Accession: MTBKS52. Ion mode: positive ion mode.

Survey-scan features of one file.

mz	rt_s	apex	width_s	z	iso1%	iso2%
530.460	1038	4.1e1	6	-	-	-
495.461	1038	3.0e1	3	-	-	-
617.569	1038	7.9e1	22	-	-	-
702.868	1038	6.4e1	9	-	-	-
683.623	1038	5.9e1	5	-	-	-
612.643	1038	4.3e1	8	-	-	-
762.748	1038	3.6e1	5	-	-	-
718.709	1039	7.2e1	7	-	-	-
641.580	1039	5.8e1	4	-	-	-
521.482	1039	3.8e1	9	-	-	-
507.463	1039	3.4e1	13	-	-	-
400.328	1039	2.5e1	3	-	-	-
546.493	1039	7.2e1	9	-	-	-
670.626	1039	7.0e1	13	-	-	-
508.483	1039	6.7e1	19	-	-	-
561.510	1039	6.4e1	10	-	-	-
558.500	1039	5.3e1	7	-	-	-
707.712	1039	4.9e1	7	-	-	-
699.656	1039	4.8e1	4	-	-	-
758.750	1039	4.1e1	3	-	-	-
510.499	1040	7.4e1	12	-	-	-
553.555	1040	7.2e1	3	-	-	-
520.486	1040	6.1e1	4	-	-	-
706.719	1040	5.4e1	5	-	-	-
484.489	1040	3.7e1	6	-	-	-
313.241	1040	2.1e1	4	-	-	-
818.787	1040	1.7e1	4	-	-	-
570.587	1040	6.1e1	10	-	-	-
511.499	1040	4.4e1	6	-	-	-
479.433	1040	2.4e1	6	-	-	-
447.912	1040	1.9e1	3	-	-	-
378.323	1040	1.4e1	4	-	-	-
734.761	1041	7.0e1	6	-	-	-
671.627	1041	6.0e1	3	-	-	-
612.540	1041	5.6e1	8	-	-	-
744.731	1041	4.5e1	4	-	-	-
715.680	1041	4.4e1	4	-	-	-
724.666	1041	3.7e1	4	-	-	-
583.489	1041	3.2e1	4	-	-	-
326.877	1041	2.9e1	12	-	-	-
504.450	1041	2.8e1	7	-	-	-
691.684	1042	5.5e1	6	-	-	-
528.543	1042	4.4e1	11	-	-	-
427.299	1042	2.3e1	4	-	-	-
687.431	1042	2.2e1	4	-	-	-
545.477	1042	4.8e1	9	-	-	-
746.735	1042	4.2e1	4	-	-	-
758.727	1042	3.3e1	3	-	-	-
786.760	1042	2.1e1	7	-	-	-
147.934	1042	1.9e1	5	-	-	-
700.662	1043	6.9e1	26	-	-	-
584.600	1043	6.3e1	2	-	-	-
657.604	1043	6.2e1	24	-	-	-
469.928	1043	5.4e1	5	-	-	-
708.716	1043	5.3e1	5	-	-	-
612.636	1043	5.1e1	8	-	-	-
355.277	1043	4.3e1	6	-	-	-
870.780	1043	3.4e1	8	-	-	-
478.439	1043	2.7e1	6	-	-	-
615.559	1043	7.3e1	15	-	-	-
539.530	1043	6.7e1	9	-	-	-
679.678	1043	5.3e1	6	-	-	-
708.505	1043	4.1e1	4	-	-	-
500.513	1043	3.2e1	12	-	-	-
495.469	1043	2.9e1	4	-	-	-
804.775	1043	2.1e1	6	-	-	-
136.022	1043	1.8e1	4	-	-	-
563.529	1044	6.8e1	4	-	-	-
546.501	1044	6.7e1	16	-	-	-
558.509	1044	5.3e1	6	-	-	-
756.714	1044	3.9e1	7	-	-	-
906.810	1044	3.4e1	5	-	-	-
656.607	1044	7.9e1	34	-	-	-
673.633	1044	7.7e1	18	-	-	-
683.621	1044	6.4e1	6	-	-	-
496.481	1044	6.1e1	11	-	-	-
549.520	1044	6.0e1	5	-	-	-
641.577	1044	5.5e1	3	-	-	-
701.672	1044	4.9e1	4	-	-	-
750.767	1044	3.3e1	5	-	-	-
519.468	1044	3.3e1	6	-	-	-
149.931	1044	2.1e1	11	-	-	-
449.374	1044	1.9e1	3	-	-	-
589.544	1045	7.8e1	9	-	-	-
706.707	1045	7.0e1	6	-	-	-
508.491	1045	6.9e1	7	-	-	-
639.653	1045	5.6e1	11	-	-	-
710.664	1045	5.5e1	5	-	-	-
523.490	1045	5.4e1	6	-	-	-
714.689	1045	5.4e1	5	-	-	-
401.943	1045	4.3e1	9	-	-	-
505.450	1045	4.1e1	9	-	-	-
877.858	1045	2.6e1	5	-	-	-
1042.803	1045	2.4e1	5	-	-	-
491.441	1045	2.2e1	6	-	-	-
450.409	1045	1.9e1	7	-	-	-
573.512	1045	5.7e1	13	-	-	-
655.579	1045	5.5e1	4	-	-	-
744.713	1045	5.2e1	3	-	-	-
559.497	1045	4.8e1	5	-	-	-
555.570	1045	4.6e1	7	-	-	-
537.912	1045	3.1e1	7	-	-	-
642.592	1046	8.0e1	19	-	-	-
663.657	1046	7.9e1	7	-	-	-
637.637	1046	7.9e1	5	-	-	-
677.677	1046	6.9e1	5	-	-	-
687.636	1046	5.3e1	6	-	-	-
513.526	1046	3.5e1	9	-	-	-
733.723	1046	3.5e1	5	-	-	-
385.292	1046	2.9e1	4	-	-	-
503.419	1046	2.5e1	4	-	-	-
631.585	1046	7.1e1	4	-	-	-
520.490	1046	6.0e1	2	-	-	-
803.788	1046	2.2e1	9	-	-	-
304.970	1046	1.6e1	3	-	-	-
424.391	1046	1.5e1	3	-	-	-
718.715	1047	5.9e1	13	-	-	-
703.665	1047	4.7e1	4	-	-	-
422.331	1047	4.3e1	7	-	-	-
519.457	1047	3.7e1	8	-	-	-
653.560	1047	3.3e1	5	-	-	-
706.693	1047	7.9e1	7	-	-	-
512.521	1047	7.4e1	4	-	-	-
716.690	1047	6.2e1	11	-	-	-
712.655	1047	4.9e1	14	-	-	-
338.346	1047	4.1e1	8	-	-	-
401.936	1047	3.9e1	4	-	-	-
452.423	1047	2.8e1	9	-	-	-
481.452	1047	1.7e1	3	-	-	-
704.702	1048	7.9e1	7	-	-	-
687.654	1048	6.3e1	15	-	-	-
698.655	1048	6.1e1	19	-	-	-
537.516	1048	6.1e1	11	-	-	-
523.501	1048	5.9e1	3	-	-	-
705.681	1048	5.6e1	6	-	-	-
511.503	1048	4.9e1	3	-	-	-
443.327	1048	4.4e1	6	-	-	-
757.709	1048	3.6e1	2	-	-	-
504.454	1048	3.3e1	13	-	-	-
689.529	1048	3.1e1	4	-	-	-
575.403	1048	2.9e1	4	-	-	-
600.551	1048	7.6e1	2	-	-	-
671.623	1048	6.4e1	5	-	-	-
698.645	1048	5.6e1	6	-	-	-
556.575	1048	5.4e1	9	-	-	-
712.667	1048	5.1e1	18	-	-	-
743.686	1048	3.3e1	4	-	-	-
493.449	1048	2.6e1	5	-	-	-
938.755	1048	2.4e1	3	-	-	-
341.270	1048	2.2e1	3	-	-	-
587.518	1049	7.3e1	4	-	-	-
575.529	1049	6.8e1	6	-	-	-
469.924	1049	5.5e1	32	-	-	-
708.715	1049	4.7e1	5	-	-	-
598.520	1049	4.3e1	3	-	-	-
597.492	1049	3.2e1	6	-	-	-
478.435	1049	2.8e1	5	-	-	-
530.835	1049	2.7e1	3	-	-	-
681.597	1049	2.5e1	3	-	-	-
784.733	1049	2.3e1	3	-	-	-
664.454	1049	1.9e1	6	-	-	-
549.514	1049	6.3e1	13	-	-	-
716.704	1049	5.7e1	5	-	-	-
764.521	1049	3.6e1	5	-	-	-
507.474	1049	2.9e1	4	-	-	-
393.293	1049	2.8e1	6	-	-	-
517.436	1049	2.8e1	3	-	-	-
613.657	1049	2.5e1	3	-	-	-
479.426	1049	2.0e1	9	-	-	-
217.103	1049	1.7e1	7	-	-	-
675.644	1050	7.5e1	21	-	-	-
589.536	1050	7.4e1	6	-	-	-
684.634	1050	6.7e1	8	-	-	-
572.510	1050	6.3e1	13	-	-	-
520.485	1050	6.0e1	6	-	-	-
539.525	1050	5.7e1	8	-	-	-
689.657	1050	5.0e1	7	-	-	-
709.525	1050	2.0e1	5	-	-	-
586.522	1050	6.6e1	3	-	-	-
573.504	1050	6.3e1	6	-	-	-
547.498	1050	5.4e1	16	-	-	-
492.453	1050	4.3e1	14	-	-	-
494.465	1050	4.2e1	5	-	-	-
727.673	1050	3.7e1	4	-	-	-
470.471	1050	2.2e1	10	-	-	-
614.557	1051	7.7e1	20	-	-	-
627.566	1051	6.1e1	5	-	-	-
532.486	1051	6.1e1	7	-	-	-
613.545	1051	5.3e1	4	-	-	-
406.327	1051	4.9e1	15	-	-	-
494.472	1051	4.7e1	11	-	-	-
533.479	1051	4.5e1	9	-	-	-
742.705	1051	3.9e1	7	-	-	-
601.529	1051	8.0e1	4	-	-	-
600.542	1051	6.6e1	12	-	-	-
514.528	1051	3.7e1	7	-	-	-
490.428	1051	2.5e1	8	-	-	-
637.647	1052	7.7e1	10	-	-	-
643.588	1052	6.8e1	11	-	-	-
685.630	1052	5.9e1	10	-	-	-
701.655	1052	5.2e1	6	-	-	-
498.501	1052	5.0e1	14	-	-	-
726.678	1052	4.6e1	9	-	-	-
326.881	1052	3.2e1	10	-	-	-
541.428	1052	1.9e1	5	-	-	-
463.395	1052	1.4e1	5	-	-	-
589.545	1052	7.7e1	12	-	-	-
575.520	1052	6.6e1	4	-	-	-
512.517	1052	6.4e1	3	-	-	-
558.501	1052	5.4e1	5	-	-	-
556.572	1052	5.4e1	8	-	-	-
724.684	1052	4.6e1	7	-	-	-
528.550	1052	4.3e1	5	-	-	-
480.455	1052	3.9e1	11	-	-	-
605.893	1052	3.8e1	9	-	-	-
738.679	1052	3.4e1	5	-	-	-
503.429	1052	2.6e1	5	-	-	-
505.440	1052	2.3e1	3	-	-	-
600.552	1053	6.6e1	16	-	-	-
587.527	1053	6.6e1	13	-	-	-
561.508	1053	6.4e1	8	-	-	-
496.485	1053	5.8e1	19	-	-	-
535.508	1053	5.6e1	5	-	-	-
569.581	1053	5.0e1	6	-	-	-
742.506	1053	3.5e1	5	-	-	-
507.463	1053	3.2e1	9	-	-	-
157.084	1053	3.5e1	5	-	-	-
509.480	1053	3.5e1	8	-	-	-
673.896	1053	3.0e1	9	-	-	-
508.484	1054	6.6e1	10	-	-	-
498.494	1054	5.2e1	10	-	-	-
506.470	1054	5.1e1	27	-	-	-
484.487	1054	3.9e1	8	-	-	-
733.727	1054	3.6e1	4	-	-	-
491.429	1054	2.7e1	4	-	-	-
796.766	1054	2.4e1	5	-	-	-
672.640	1054	7.9e1	5	-	-	-
692.692	1054	6.7e1	4	-	-	-
802.793	1054	4.4e1	6	-	-	-
729.688	1054	3.8e1	5	-	-	-
653.563	1054	3.2e1	4	-	-	-
841.801	1054	2.0e1	4	-	-	-
149.936	1054	1.7e1	3	-	-	-
499.511	1054	1.7e1	3	-	-	-
524.521	1055	8.0e1	7	-	-	-
698.655	1055	5.9e1	4	-	-	-
129.987	1055	4.1e1	17	-	-	-
487.370	1055	3.6e1	4	-	-	-
746.734	1056	4.2e1	4	-	-	-
715.657	1056	3.9e1	6	-	-	-
528.547	1056	3.1e1	8	-	-	-
100.115	1056	5.3e1	2	-	-	-
520.481	1056	5.2e1	6	-	-	-
714.682	1056	4.9e1	2	-	-	-
539.535	1056	4.7e1	3	-	-	-
666.817	1056	4.0e1	11	-	-	-
742.707	1056	3.1e1	6	-	-	-
102.128	1057	8.0e1	4	-	-	-
537.905	1057	4.4e1	5	-	-	-
518.470	1057	3.7e1	12	-	-	-
665.567	1057	2.8e1	4	-	-	-
486.496	1057	2.2e1	4	-	-	-
105.954	1057	2.0e1	5	-	-	-
464.406	1057	1.9e1	3	-	-	-
357.260	1057	1.8e1	5	-	-	-
530.839	1057	3.1e1	11	-	-	-
717.702	1057	2.9e1	3	-	-	-
804.801	1057	2.1e1	3	-	-	-
466.444	1057	1.9e1	3	-	-	-
896.799	1057	1.9e1	4	-	-	-
748.717	1058	4.5e1	4	-	-	-
721.604	1058	3.3e1	4	-	-	-
294.941	1058	2.4e1	4	-	-	-
105.958	1058	2.3e1	9	-	-	-
792.745	1058	1.9e1	7	-	-	-
871.753	1058	1.7e1	6	-	-	-
449.372	1058	1.4e1	5	-	-	-
690.690	1058	7.2e1	5	-	-	-
547.488	1058	4.8e1	5	-	-	-
705.703	1058	4.8e1	8	-	-	-
1006.758	1058	3.9e1	12	-	-	-
741.869	1058	3.9e1	21	-	-	-
406.335	1058	3.6e1	3	-	-	-
923.831	1058	1.4e1	5	-	-	-
720.708	1059	5.1e1	6	-	-	-
1314.745	1059	4.8e1	5	-	-	-
877.842	1059	4.6e1	8	-	-	-
703.877	1059	3.5e1	5	-	-	-
527.540	1059	3.2e1	5	-	-	-
1013.809	1059	3.1e1	2	-	-	-
385.292	1059	1.7e1	9	-	-	-
659.605	1059	6.8e1	2	-	-	-
802.790	1059	6.1e1	6	-	-	-
586.523	1059	5.1e1	4	-	-	-
1074.731	1059	4.1e1	11	-	-	-
521.487	1059	3.7e1	5	-	-	-
1126.770	1059	2.1e1	4	-	-	-
940.799	1059	1.9e1	3	-	-	-
588.549	1060	7.9e1	4	-	-	-
1178.791	1060	7.5e1	6	-	-	-
1246.774	1060	5.5e1	3	-	-	-
401.940	1060	4.3e1	5	-	-	-
519.456	1060	3.7e1	6	-	-	-
466.438	1060	2.3e1	2	-	-	-
651.646	1060	7.9e1	11	-	-	-
605.890	1060	6.3e1	3	-	-	-
535.500	1060	4.5e1	6	-	-	-
542.560	1060	4.4e1	3	-	-	-
787.838	1060	3.4e1	4	-	-	-
1346.668	1060	3.1e1	5	-	-	-
659.624	1061	7.2e1	3	-	-	-
1178.771	1061	6.5e1	10	-	-	-
684.629	1061	6.5e1	10	-	-	-
671.610	1061	5.2e1	6	-	-	-
611.620	1061	5.1e1	3	-	-	-
598.614	1061	4.7e1	7	-	-	-
572.502	1061	4.7e1	4	-	-	-
726.689	1061	4.0e1	6	-	-	-
1081.800	1061	3.2e1	6	-	-	-
635.868	1061	3.1e1	7	-	-	-
1076.784	1061	2.1e1	5	-	-	-
399.308	1061	2.1e1	5	-	-	-
524.512	1061	7.4e1	6	-	-	-
870.789	1061	5.7e1	4	-	-	-
469.932	1061	5.6e1	3	-	-	-
539.537	1061	5.6e1	6	-	-	-
741.866	1061	5.2e1	8	-	-	-
673.885	1061	4.9e1	10	-	-	-
877.854	1061	4.4e1	4	-	-	-
573.515	1061	3.9e1	3	-	-	-
1210.716	1061	2.7e1	4	-	-	-
1278.735	1061	2.6e1	4	-	-	-
907.836	1061	2.6e1	11	-	-	-
629.569	1062	7.1e1	16	-	-	-
686.650	1062	7.1e1	10	-	-	-
689.658	1062	6.5e1	4	-	-	-
628.567	1062	6.4e1	12	-	-	-
657.601	1062	6.4e1	14	-	-	-
673.637	1062	6.2e1	4	-	-	-
537.912	1062	4.6e1	5	-	-	-
809.864	1062	4.5e1	10	-	-	-
760.770	1062	4.2e1	4	-	-	-
545.475	1062	3.5e1	5	-	-	-
776.739	1062	3.4e1	4	-	-	-
1382.715	1062	3.2e1	8	-	-	-
526.528	1062	6.4e1	3	-	-	-
523.498	1062	5.1e1	17	-	-	-
938.771	1062	4.2e1	5	-	-	-
746.730	1062	3.8e1	4	-	-	-
446.885	1062	3.4e1	4	-	-	-
760.691	1062	2.9e1	4	-	-	-
1450.730	1062	2.8e1	4	-	-	-
492.457	1062	2.6e1	6	-	-	-
1111.778	1062	2.3e1	4	-	-	-
1007.769	1062	1.4e1	3	-	-	-
681.648	1063	6.8e1	7	-	-	-
512.512	1063	6.4e1	5	-	-	-
698.651	1063	5.9e1	6	-	-	-
242.927	1063	3.1e1	6	-	-	-
886.769	1063	2.3e1	4	-	-	-
481.440	1063	2.1e1	3	-	-	-
1059.768	1063	1.5e1	5	-	-	-
589.538	1063	6.9e1	9	-	-	-
679.665	1063	6.8e1	6	-	-	-
585.503	1063	5.5e1	4	-	-	-
687.653	1063	5.4e1	3	-	-	-
573.502	1063	4.7e1	3	-	-	-
525.522	1063	4.6e1	5	-	-	-
938.750	1063	4.3e1	5	1	39	-
507.461	1063	3.5e1	5	-	-	-
724.682	1063	3.5e1	4	-	-	-
544.495	1063	3.0e1	4	-	-	-
802.777	1064	6.5e1	4	-	-	-
520.481	1064	5.6e1	5	-	-	-
699.643	1064	5.4e1	7	-	-	-
469.921	1064	5.1e1	7	-	-	-
720.728	1064	4.7e1	4	-	-	-
809.847	1064	4.6e1	5	-	-	-
742.721	1064	4.3e1	4	-	-	-
509.469	1064	3.8e1	6	-	-	-
611.508	1064	3.2e1	12	-	-	-
818.761	1064	2.0e1	4	-	-	-
601.536	1064	7.6e1	9	-	-	-
535.488	1064	6.3e1	3	-	-	-
546.497	1064	5.8e1	8	-	-	-
1142.745	1064	2.6e1	4	-	-	-
530.851	1064	2.3e1	6	-	-	-
704.692	1065	7.9e1	16	-	-	-
702.687	1065	7.7e1	6	-	-	-
700.661	1065	7.4e1	23	-	-	-
728.708	1065	5.3e1	4	-	-	-
406.332	1065	3.7e1	3	-	-	-
294.941	1065	1.7e1	3	-	-	-
706.711	1066	6.9e1	7	-	-	-
522.498	1066	6.6e1	12	-	-	-
577.537	1066	6.6e1	7	-	-	-
537.512	1066	5.8e1	7	-	-	-
558.503	1066	5.1e1	3	-	-	-
639.658	1066	4.9e1	12	-	-	-
870.777	1066	4.5e1	5	-	-	-
